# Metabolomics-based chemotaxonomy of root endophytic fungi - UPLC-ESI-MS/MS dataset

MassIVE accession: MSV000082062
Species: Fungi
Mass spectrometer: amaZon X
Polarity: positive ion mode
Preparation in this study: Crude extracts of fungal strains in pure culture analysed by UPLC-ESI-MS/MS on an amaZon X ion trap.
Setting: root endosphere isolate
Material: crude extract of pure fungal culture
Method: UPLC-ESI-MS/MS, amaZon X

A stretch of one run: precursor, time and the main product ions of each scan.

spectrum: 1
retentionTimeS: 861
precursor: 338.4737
303.2680  100.0
321.2909  70.8
322.2755  21.1
304.2628  18.5
135.0898  11.2
177.1452  10.9
149.1192  9.2
205.1612  9.2
163.1107  8.5
111.1303  6.6
226.1847  6.6
191.1443  6.3
128.0486  6.2
121.0753  5.7
109.1311  5.5
219.2307  5.2
212.1652  4.6
233.1258  3.9

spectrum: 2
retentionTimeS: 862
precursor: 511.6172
495.1471  100.0
355.1512  82.0
343.0989  69.9
377.2573  27.0
345.0907  21.5
467.1693  21.4
493.1464  20.3
283.1946  17.5
465.4084  16.8
453.1054  14.9
495.3844  14.8
341.2560  13.4
477.2642  12.8
327.1204  12.6
378.2409  12.4
261.0220  12.0
373.1468  11.8
371.1622  11.7

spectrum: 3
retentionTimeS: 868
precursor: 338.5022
321.2787  100.0
303.2979  99.4
322.2897  23.9
304.3054  20.7
149.1366  14.5
163.1084  13.2
135.1200  11.4
247.2014  10.7
177.0684  9.5
191.1215  7.6
153.1505  7.1
282.3140  6.6
240.2158  6.5
268.2098  6.4
233.1477  6.3
139.1545  6.3
221.1258  5.8
184.1766  5.8

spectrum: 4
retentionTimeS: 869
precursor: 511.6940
495.1725  100.0
283.1081  69.2
355.1514  61.2
327.0975  56.4
343.1214  50.1
371.1873  45.4
377.2896  35.7
465.4203  34.9
467.2033  32.8
460.1353  29.6
493.2080  28.1
264.1486  27.6
353.1021  26.8
341.0793  22.0
171.0197  18.2
379.3287  17.6
324.0844  17.5
492.3161  17.1

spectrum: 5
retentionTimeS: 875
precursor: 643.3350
599.1702  100.0
463.2281  99.6
624.2900  98.6
641.3397  93.8
625.2678  82.2
600.2501  67.8
581.2195  59.6
613.3401  47.4
519.2283  47.0
557.2384  45.9
545.3636  43.9
290.3075  40.8
537.2301  40.8
389.1011  40.4
428.2955  40.2
559.1671  39.8
474.1178  37.9
598.1781  37.4

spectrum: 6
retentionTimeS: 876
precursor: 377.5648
293.1651  100.0
251.0966  29.0
307.2006  21.5
253.2022  18.1
294.1775  13.3
283.2509  12.6
297.2111  11.8
252.1678  11.7
183.1110  10.3
197.0824  9.9
269.1670  9.0
199.0673  8.1
335.2506  7.6
211.1888  7.6
213.1025  6.8
209.0359  6.5
225.2011  6.4
279.1676  6.0

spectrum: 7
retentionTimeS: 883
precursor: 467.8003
421.2155  100.0
409.3293  48.1
283.1270  47.9
355.0599  35.7
259.0638  25.3
203.1808  25.1
423.1406  22.5
451.2754  19.8
270.2411  19.1
451.0603  19.0
239.1189  17.0
424.0772  16.7
449.9489  15.6
242.2680  15.3
377.0293  14.3
317.2314  13.5
231.2093  13.5
175.0323  13.4

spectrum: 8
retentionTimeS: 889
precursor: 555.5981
511.2415  100.0
537.3488  73.4
512.2436  70.1
539.3424  62.7
493.2641  47.0
509.3763  47.0
471.0970  46.2
357.1528  45.7
451.2411  44.6
455.1248  41.0
371.1174  40.7
347.1275  40.6
497.1881  38.5
299.2293  37.5
510.1727  34.5
538.5201  33.7
467.1772  31.9
327.1805  31.0

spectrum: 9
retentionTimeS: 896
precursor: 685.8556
641.4494  100.0
480.2093  83.9
667.1782  75.0
515.3151  67.4
599.2493  63.1
519.2406  55.7
406.3035  52.6
646.1779  41.9
389.3349  34.7
641.2407  30.5
581.8960  25.5
613.6475  20.8
360.8335  19.9
640.2707  19.7
638.2397  18.3
547.4280  11.9
666.3708  11.7
509.8067  11.2

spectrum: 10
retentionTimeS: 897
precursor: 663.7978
607.3070  100.0
551.2871  74.9
495.2800  30.1
552.2968  30.1
608.2966  25.4
496.2604  19.5
553.2603  7.4
497.2697  3.9

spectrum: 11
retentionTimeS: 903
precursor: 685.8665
640.3706  100.0
243.0843  64.6
599.2595  54.4
683.3945  52.7
656.4612  44.1
417.1893  34.3
641.2520  33.2
669.0085  32.6
668.3094  30.4
408.1542  29.7
514.4906  28.9
388.9505  27.3
297.0218  25.6
301.1291  24.4
445.8035  22.8
415.7747  19.7
529.0220  19.7
333.1789  19.4

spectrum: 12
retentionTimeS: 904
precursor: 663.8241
607.3052  100.0
551.2512  69.8
552.2830  27.9
608.3143  22.5
495.2484  18.6
549.2413  9.2
496.2560  8.1
336.1428  4.9
497.2487  4.2
609.3374  3.7

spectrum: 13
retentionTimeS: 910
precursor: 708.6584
663.3728  100.0
664.3602  35.2
607.3033  32.8
608.3306  15.7
551.2986  4.3
663.7139  4.3
552.3713  3.4
607.4871  3.1

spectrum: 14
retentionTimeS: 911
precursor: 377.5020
293.1794  100.0
251.1233  36.9
294.1796  21.7
253.1541  18.5
307.1753  17.0
283.1791  15.5
297.1993  14.6
252.1243  13.1
227.1285  11.1
183.1607  10.3
279.1097  9.0
155.0910  8.1
211.1315  6.6
335.2879  6.5
269.1803  6.4
308.1940  5.8
237.1469  5.7
223.1557  5.4

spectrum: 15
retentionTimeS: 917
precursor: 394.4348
134.1005  100.0
268.1349  49.2
323.2169  37.4
322.2444  28.2
269.1691  16.5
335.2203  11.0
135.0698  9.1
267.1469  7.3
251.1874  6.1
324.2673  5.1
133.0783  4.1
282.1623  3.6
252.1799  3.6
283.1884  3.3
198.9913  3.2
336.1927  3.2
376.2426  3.1

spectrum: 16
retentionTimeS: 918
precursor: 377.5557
293.1639  100.0
251.1345  41.1
253.1914  31.2
294.1558  22.7
307.2381  22.1
297.2239  21.4
283.2013  16.9
183.1032  15.1
197.0973  12.0
252.1691  11.0
223.1444  9.9
213.0897  9.5
209.0981  9.0
227.1402  8.1
185.1295  7.6
211.1650  6.9
269.1459  6.7
279.1763  6.3

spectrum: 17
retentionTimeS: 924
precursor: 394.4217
134.0784  100.0
268.1252  54.2
323.2258  29.2
322.2377  25.3
269.0887  12.5
267.1809  10.9
135.0826  7.6
199.0471  6.3
252.1405  6.0
336.1636  5.8
171.0482  4.6
283.2310  4.3
282.2151  4.0
375.2670  4.0
309.1419  3.7
308.1981  3.4
337.2123  3.3

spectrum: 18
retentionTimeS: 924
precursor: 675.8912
541.2390  100.0
419.1318  40.7
563.1914  36.7
336.1440  34.4
350.1570  29.3
542.2646  25.9
263.0695  20.7
641.0793  16.8
549.1512  15.8
218.0178  12.8
582.9962  12.2
351.0562  11.9
463.2716  10.7
377.1298  9.9
564.2671  9.4
565.2460  9.1
543.2434  8.8
491.1586  8.8

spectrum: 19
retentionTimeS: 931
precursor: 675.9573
336.1288  100.0
563.2258  83.2
350.1720  59.2
549.2609  30.6
463.2215  29.4
641.0378  29.2
564.2073  25.1
337.1157  21.6
419.1756  20.9
541.2340  18.3
449.2568  14.4
218.1728  11.9
481.1725  11.3
550.2758  10.6
236.0972  10.1
351.1928  10.0
232.1249  9.5
354.1985  7.8

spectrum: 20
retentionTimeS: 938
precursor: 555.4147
511.2237  100.0
371.1255  46.4
536.2988  32.7
510.2613  31.9
531.2405  31.1
449.2842  30.4
537.1448  29.8
301.0229  26.9
386.1412  25.8
539.1090  24.9
520.5808  24.1
539.3914  23.7
424.2056  23.4
536.0991  22.1
538.2653  21.5
311.2910  20.8
373.2093  20.6
512.2545  20.6

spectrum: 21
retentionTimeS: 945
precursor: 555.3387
511.1454  100.0
313.0547  90.3
509.2158  88.6
467.2567  77.7
535.4225  74.3
512.3503  68.2
327.1473  56.9
539.5138  56.0
537.1768  49.8
449.2091  46.5
536.5826  44.1
510.3771  42.7
528.0973  41.7
494.2407  41.3
301.0989  37.6
509.8246  37.2
315.1790  36.0
313.3609  35.8

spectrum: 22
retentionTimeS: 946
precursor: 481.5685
355.1628  100.0
356.1696  23.3
325.2027  17.4
453.2612  4.7
326.1463  3.0

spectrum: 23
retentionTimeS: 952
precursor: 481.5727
355.1933  100.0
283.1576  28.5
356.1764  23.5
325.1272  21.7
465.2550  18.1
343.1100  8.9
326.1434  8.0
226.1807  7.8
463.1704  7.5
239.1504  7.5
464.3226  6.8
435.2900  6.3
436.3200  5.9
437.2610  4.8
217.1538  4.4
312.0417  4.4
313.0768  4.2
453.2419  3.9

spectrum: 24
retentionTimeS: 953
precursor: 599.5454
555.2441  100.0
433.2261  63.6
511.1923  39.7
597.3905  36.1
467.2410  25.3
535.4916  24.2
423.1531  23.0
450.2406  22.8
349.0842  22.2
581.0300  22.0
538.2357  20.9
587.6793  17.9
303.1729  17.9
393.3441  17.4
332.1345  17.1
415.1567  16.7
583.0846  16.2
581.4828  15.9

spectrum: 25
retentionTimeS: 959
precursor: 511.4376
343.1482  100.0
495.2568  81.9
467.2575  53.4
283.1723  51.7
327.1515  50.9
465.0745  39.0
313.1035  38.8
284.1379  33.1
215.0663  30.7
286.1909  27.2
464.3344  25.9
465.6918  25.4
394.1781  24.9
449.1958  23.4
371.0871  22.9
424.0909  21.8
494.3705  21.0
341.0418  20.6

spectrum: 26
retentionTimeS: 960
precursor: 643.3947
473.1579  100.0
599.2509  79.1
475.1483  67.1
474.1616  58.8
556.2415  37.5
429.2061  22.8
427.1246  21.7
555.2897  21.3
641.4311  18.8
641.2296  18.4
476.1872  18.0
257.0367  16.8
625.4106  15.2
614.3344  12.7
477.1617  12.6
597.2323  12.0
494.3179  12.0
393.1781  11.8

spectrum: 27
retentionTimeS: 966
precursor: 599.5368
433.2777  100.0
555.2173  98.5
543.4093  70.2
597.3630  34.1
449.1765  30.8
405.3666  28.6
544.3079  26.7
313.2311  24.5
528.3014  19.9
581.3859  19.5
333.2492  19.2
511.1156  17.6
527.4149  16.4
432.6892  15.2
493.2061  14.7
255.1034  13.7
445.4248  13.5
581.5563  13.1

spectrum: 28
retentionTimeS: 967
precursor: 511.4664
283.1119  100.0
467.1589  82.2
327.1391  80.6
343.0512  74.9
495.2072  41.1
371.1226  33.7
449.2308  32.5
465.2269  30.1
303.2014  29.5
417.0047  26.0
177.0198  25.4
494.3098  24.7
493.1564  23.2
453.1930  23.1
492.2643  22.8
285.3316  21.7
379.1386  21.3
377.2459  20.1

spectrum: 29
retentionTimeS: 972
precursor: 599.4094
433.2437  100.0
555.2043  84.5
313.1662  36.3
543.3871  26.9
597.2439  26.0
581.2924  24.7
557.3663  24.6
432.1967  22.3
449.1854  21.3
556.2520  20.3
411.2100  19.1
527.3035  18.6
537.1064  18.5
379.2147  17.0
552.9285  16.2
581.4609  15.1
511.2435  14.4
493.1641  13.7

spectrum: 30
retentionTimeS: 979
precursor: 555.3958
511.2010  100.0
361.2365  28.5
483.1919  28.5
347.1675  28.3
537.2784  26.4
519.4090  25.7
222.0431  24.1
371.0261  22.2
245.0531  20.6
301.1907  19.8
467.2640  15.5
493.1180  15.3
538.3235  15.1
513.0847  14.9
512.4242  14.3
327.2225  14.2
541.1470  14.1
476.2096  13.6

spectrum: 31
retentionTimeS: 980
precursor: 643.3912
599.2374  100.0
473.1880  86.3
555.2041  73.3
475.1654  40.9
641.4380  40.0
581.2258  33.5
625.4114  29.4
476.1555  27.5
511.1652  23.2
581.4581  22.8
474.1225  22.8
449.1154  20.5
428.2835  20.5
474.8674  20.3
467.1824  19.5
571.5845  18.1
556.1978  17.1
600.1893  16.4

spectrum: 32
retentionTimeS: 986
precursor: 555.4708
511.2794  100.0
467.2186  65.4
537.3034  63.8
327.2201  51.0
371.0697  43.8
427.2003  39.8
222.0455  37.2
510.3012  35.9
372.1083  33.2
449.1413  29.8
539.1599  28.8
385.0121  27.5
223.0858  26.8
387.0675  26.4
452.3392  25.9
361.2300  24.6
470.0849  23.9
535.6082  23.1

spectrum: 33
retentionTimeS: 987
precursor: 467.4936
239.1046  100.0
421.2814  96.5
259.0567  90.1
355.0276  82.8
423.1926  76.5
451.3324  73.6
283.1939  58.6
409.3240  42.9
311.0851  41.3
215.0978  38.3
422.2911  38.3
463.2185  37.7
449.3299  36.2
177.1768  33.3
299.9271  32.2
337.1667  30.0
359.1463  28.1
198.9083  23.5

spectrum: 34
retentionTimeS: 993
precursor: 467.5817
451.3816  100.0
421.2271  95.5
239.1225  74.6
283.0601  69.0
259.0788  67.3
422.2604  59.9
135.0808  49.6
311.0495  45.3
409.3079  39.8
215.0254  37.8
355.0743  37.5
405.2078  32.1
423.2103  31.0
353.1302  29.2
177.0203  26.7
175.0341  23.7
449.2874  23.0
163.1078  22.9

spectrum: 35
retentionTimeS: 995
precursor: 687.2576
640.3023  100.0
600.2532  34.0
643.2357  30.0
641.2426  18.0
668.3321  15.7
599.3390  14.1
669.3224  13.3
685.3663  9.0
639.9329  8.1
644.1763  8.0
417.0007  8.0
515.3023  7.4
581.3843  6.9
555.2598  6.8
601.2225  6.8
684.3589  6.0
533.7145  5.5
196.1477  5.2

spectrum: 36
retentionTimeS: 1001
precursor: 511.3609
283.1371  100.0
327.1058  92.1
467.2240  70.0
466.2695  57.8
465.3401  46.7
509.2665  46.7
454.1443  45.2
495.2632  40.8
371.1417  39.1
493.2511  37.2
303.0716  29.3
342.9663  28.6
405.1308  28.1
301.1685  26.9
450.4745  21.8
245.0848  21.6
353.1065  20.3
426.1975  19.9

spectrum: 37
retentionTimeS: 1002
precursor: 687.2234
640.3036  100.0
641.3395  80.4
600.2305  32.0
599.2632  27.0
668.3094  25.4
669.2932  21.9
643.3004  19.7
417.0173  13.7
683.4070  12.7
511.1807  11.9
644.2335  11.9
685.3031  11.4
669.4508  10.9
667.3993  10.2
196.1324  9.9
670.3501  8.8
681.4274  8.5
684.2285  8.2

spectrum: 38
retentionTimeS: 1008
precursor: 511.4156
283.1323  100.0
467.1902  72.9
327.1839  57.6
343.0419  41.7
465.1933  37.8
466.4038  31.7
371.0777  25.8
494.4300  25.2
303.1324  21.3
413.1935  21.3
256.1642  20.3
284.2247  20.1
495.0760  18.6
423.1307  18.1
495.3194  17.1
454.2878  16.2
449.1527  16.1
494.2144  15.6

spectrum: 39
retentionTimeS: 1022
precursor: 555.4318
511.1606  100.0
385.1360  73.8
371.1540  70.9
327.0908  46.0
509.4044  44.6
493.2589  44.1
538.1738  42.2
423.2294  38.4
486.9635  35.0
387.2003  33.5
280.9594  31.7
467.2462  31.1
476.2096  25.6
536.2128  24.7
471.1837  24.7
537.3247  24.1
386.6807  23.0
538.4944  21.6

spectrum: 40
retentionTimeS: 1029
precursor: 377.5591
293.1846  100.0
251.1345  36.7
253.1262  20.1
307.1652  18.6
294.1725  17.0
283.2172  15.9
297.1888  11.7
252.1582  10.9
183.1293  9.3
213.1482  8.7
269.1740  8.5
227.1699  7.6
237.1677  7.3
197.1009  6.8
279.1871  6.5
211.1752  6.4
185.1386  6.2
155.0642  6.1

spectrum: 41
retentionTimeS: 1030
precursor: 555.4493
511.2375  100.0
371.1571  91.3
511.0293  55.4
347.1914  55.1
235.0164  53.4
387.0654  50.7
537.2896  49.3
467.2224  49.2
327.1489  40.4
423.2166  39.9
536.2650  38.3
509.2900  37.7
330.2551  31.2
506.9904  30.9
514.1469  29.0
379.2955  27.3
512.1411  27.2
331.0972  27.0

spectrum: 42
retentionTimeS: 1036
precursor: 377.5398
293.1656  100.0
251.1356  18.7
307.1794  14.6
183.0963  14.3
253.1464  12.8
294.1776  10.1
297.1874  9.5
213.1264  9.1
269.2646  8.5
283.2209  8.2
252.0996  7.1
197.0769  7.1
211.1266  6.4
185.1511  5.8
209.0971  5.7
254.1683  5.6
227.1354  5.5
239.1241  5.2

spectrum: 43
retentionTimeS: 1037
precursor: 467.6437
451.3423  100.0
283.1464  59.2
423.0954  32.3
299.9283  31.1
259.1191  28.0
239.1039  27.4
311.0717  27.1
421.2032  24.0
355.0308  19.8
346.1486  19.4
401.0844  19.0
397.2091  17.8
446.3031  17.5
328.0582  16.2
421.3866  16.1
349.1468  15.3
189.1578  14.7
449.3382  14.6

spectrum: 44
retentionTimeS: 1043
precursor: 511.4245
283.1391  100.0
467.1880  88.4
495.2113  65.1
465.3630  55.2
343.1170  53.9
493.2308  45.6
342.8220  37.0
376.0381  31.5
465.1206  29.8
303.0649  28.3
397.0616  27.6
371.0747  26.5
494.2603  25.1
426.2000  25.0
342.1318  24.6
307.2342  23.8
327.0040  23.1
447.2721  21.9

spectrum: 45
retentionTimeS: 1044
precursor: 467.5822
451.2898  100.0
421.3780  61.0
259.0269  58.9
283.1483  47.8
423.1333  47.1
450.1716  43.3
449.2490  42.0
405.2671  41.6
239.0674  39.6
424.2030  37.3
422.3294  36.4
355.0266  34.5
431.2301  34.0
175.0644  32.9
337.1599  30.8
450.8779  28.1
367.3281  27.1
299.8691  26.3

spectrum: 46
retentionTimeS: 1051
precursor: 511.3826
467.2352  100.0
327.1398  85.4
493.1228  82.7
495.3597  78.4
283.1459  59.8
495.0629  44.1
343.1494  42.1
466.4053  35.4
345.1205  32.5
379.2349  32.3
465.1944  30.4
449.3095  30.3
355.0027  30.2
494.3767  29.9
441.1684  28.3
271.1255  26.7
340.9707  26.6
492.4758  26.6

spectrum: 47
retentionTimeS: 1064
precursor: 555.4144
511.1378  100.0
539.2654  45.2
467.1790  44.5
537.0199  42.3
327.1012  38.1
490.0807  35.6
536.3476  32.3
537.3911  32.0
303.1658  30.0
510.3919  27.3
259.1371  26.8
371.0576  24.4
427.1155  20.5
212.9280  20.3
371.2169  20.2
468.1779  19.9
522.1591  19.5
455.4280  18.5

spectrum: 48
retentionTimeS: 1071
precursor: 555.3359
511.2611  100.0
467.2348  51.0
537.1880  48.9
386.6594  41.4
538.3891  38.8
512.1575  37.7
493.1701  31.2
513.1031  25.7
371.1650  25.0
381.2405  24.5
526.3084  23.8
282.2338  23.4
311.2509  20.8
532.8412  20.7
508.4867  20.6
300.2623  20.6
488.7094  20.3
553.7729  19.1

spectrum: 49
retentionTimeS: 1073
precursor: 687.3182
640.3572  100.0
641.2623  68.4
642.3488  68.4
668.4031  51.8
685.5959  45.5
669.2914  43.2
547.4419  42.1
643.2006  32.2
643.4931  27.9
515.4810  24.9
431.0147  24.6
625.4036  22.1
685.2023  21.5
527.1877  21.2
599.2533  20.8
677.4564  20.0
430.1479  19.2
428.9831  19.0

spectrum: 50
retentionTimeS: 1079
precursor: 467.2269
464.0041  100.0
463.1355  83.8
462.5526  79.0
461.8917  70.7
460.9211  64.6
461.4206  63.7
464.5697  56.8
463.5604  56.6
465.3003  49.1
283.1927  26.9
462.1540  23.5
460.5503  23.1
424.2591  21.9
425.3214  21.6
445.6768  21.6
442.2900  20.2
423.2118  19.8
443.8406  19.6

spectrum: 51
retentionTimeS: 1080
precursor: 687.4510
640.3051  100.0
668.2900  87.3
643.3795  68.1
641.3314  62.0
685.3517  55.6
547.4680  45.5
599.2271  42.5
642.2961  31.2
644.2956  31.0
677.2612  30.8
405.2148  29.5
645.2970  28.2
667.6580  26.9
649.2826  26.7
545.6844  26.5
669.0941  26.1
669.3974  24.3
581.1694  22.1

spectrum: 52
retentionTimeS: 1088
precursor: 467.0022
462.0585  100.0
464.3926  94.6
462.3289  85.1
463.8614  84.9
462.8636  82.3
463.5341  80.8
463.1031  77.8
461.0997  75.0
464.7898  58.3
464.0705  50.5
446.9122  38.1
465.0652  37.9
445.2616  37.6
463.2698  33.1
423.1190  32.5
444.6635  31.0
337.1719  30.5
465.2839  28.9

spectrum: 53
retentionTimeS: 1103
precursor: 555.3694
511.2497  100.0
539.2057  79.9
508.7115  74.2
535.1891  49.3
467.1670  48.6
538.3851  38.8
491.3734  34.5
493.2014  31.0
221.9524  28.9
531.1163  28.1
471.4918  26.7
512.2761  26.7
536.3982  25.9
532.8066  24.6
183.7782  24.4
411.1780  21.7
497.0973  21.7
259.1834  21.3

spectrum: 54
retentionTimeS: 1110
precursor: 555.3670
511.2168  100.0
512.2641  35.0
509.7026  32.5
542.7413  28.5
257.0710  22.2
494.0327  18.1
547.2216  17.5
552.8132  16.9
455.1364  15.8
495.7142  15.0
539.2344  14.9
534.9530  14.8
526.1772  14.7
476.2353  14.0
531.8306  13.8
316.9908  13.6
524.8422  13.5
514.1432  12.8

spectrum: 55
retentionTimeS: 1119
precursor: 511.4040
500.8167  100.0
467.2393  76.8
493.6943  73.1
487.2384  65.3
470.0417  59.6
495.2981  54.8
489.5111  54.5
498.3007  50.1
509.7700  42.2
482.5519  40.2
504.7135  39.9
492.1359  36.4
327.0333  36.1
506.1837  35.9
494.5845  35.1
484.1046  34.6
452.1316  33.3
494.1182  33.1

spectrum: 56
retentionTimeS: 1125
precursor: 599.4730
555.2812  100.0
572.1711  40.0
551.8304  39.1
556.1876  25.7
511.2564  23.9
552.7639  23.9
532.2719  21.2
553.8470  20.6
423.1185  19.1
493.1971  18.7
581.6307  16.0
527.2257  15.9
585.5225  15.8
375.0871  14.4
537.1476  14.0
558.7748  14.0
405.1525  13.8
580.2701  13.2

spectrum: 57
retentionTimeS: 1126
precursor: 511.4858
495.0237  100.0
490.4910  66.4
490.9744  46.2
503.0595  43.6
466.9517  42.7
493.1603  42.6
463.0433  40.6
467.2120  38.0
483.5277  37.3
469.8824  34.7
471.6933  32.6
465.2495  31.8
452.9939  30.7
492.0701  29.0
470.2263  24.5
509.8173  23.5
501.5833  22.9
504.5225  22.8

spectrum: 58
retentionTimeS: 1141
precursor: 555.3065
511.2065  100.0
545.1298  76.2
507.6809  37.5
509.6713  34.1
512.2252  28.7
496.0584  25.4
423.0897  24.9
477.7097  24.8
533.7343  23.0
379.0901  21.8
533.4915  20.7
539.1512  20.3
465.9852  19.8
436.0422  19.0
362.3045  18.9
467.1761  18.5
491.1598  17.2
474.3979  16.8

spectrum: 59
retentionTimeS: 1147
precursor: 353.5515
214.9659  100.0
284.9935  81.7
165.0210  64.4
216.9639  16.4
287.0096  15.4
215.9696  12.5
285.9845  11.2
320.9722  11.1
310.9671  5.2
166.0523  3.7
183.0728  3.4
321.9560  3.2
322.9727  3.2

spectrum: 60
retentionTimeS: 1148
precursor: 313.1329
109.1293  100.0
296.2947  57.9
135.1467  46.4
251.1156  38.4
296.0512  30.2
123.1154  28.3
137.1526  28.2
237.2297  28.2
101.0531  27.2
269.2043  26.6
257.1934  26.3
256.9285  24.2
110.9297  24.1
126.1111  23.9
265.2095  23.6
288.0494  22.6
219.1780  21.8
267.0530  21.2

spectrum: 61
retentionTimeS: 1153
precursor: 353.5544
214.9671  100.0
285.0297  73.7
165.0208  71.9
286.9697  24.0
321.0009  20.2
216.9524  17.6
285.9850  14.6
323.0034  11.1
216.0004  10.3
321.9911  3.3
166.0203  3.3
292.9784  3.1

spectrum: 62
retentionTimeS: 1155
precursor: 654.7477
210.0753  100.0
196.1331  62.5
214.0645  53.4
441.2354  38.5
527.3545  37.9
595.2751  25.4
228.0829  22.4
427.1982  20.7
626.1846  20.1
626.4620  19.3
528.2267  17.6
632.6164  14.8
642.3696  12.9
606.9281  12.7
634.3425  12.6
414.1772  12.1
616.0232  11.6
347.7405  11.4

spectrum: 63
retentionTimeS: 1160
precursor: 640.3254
196.1072  100.0
214.0927  85.4
527.2853  59.8
622.2706  47.4
427.2188  38.0
640.3347  32.4
612.3062  24.7
314.1956  18.2
215.0816  13.9
415.1520  12.2
540.1398  11.2
610.8345  10.8
603.1439  9.9
623.1524  9.6
197.1294  9.4
535.0219  9.3
613.8129  8.4
445.0796  7.7

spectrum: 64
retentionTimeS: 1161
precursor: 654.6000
210.1231  100.0
196.0679  83.3
541.2600  57.6
441.1861  44.9
214.1234  40.1
228.0618  31.3
626.2592  30.5
211.1699  26.1
282.1925  24.3
627.3109  24.1
540.8344  21.1
427.2247  17.4
596.4282  16.7
412.6909  14.2
615.3782  14.2
414.1469  13.7
628.1614  12.7
197.1775  12.5
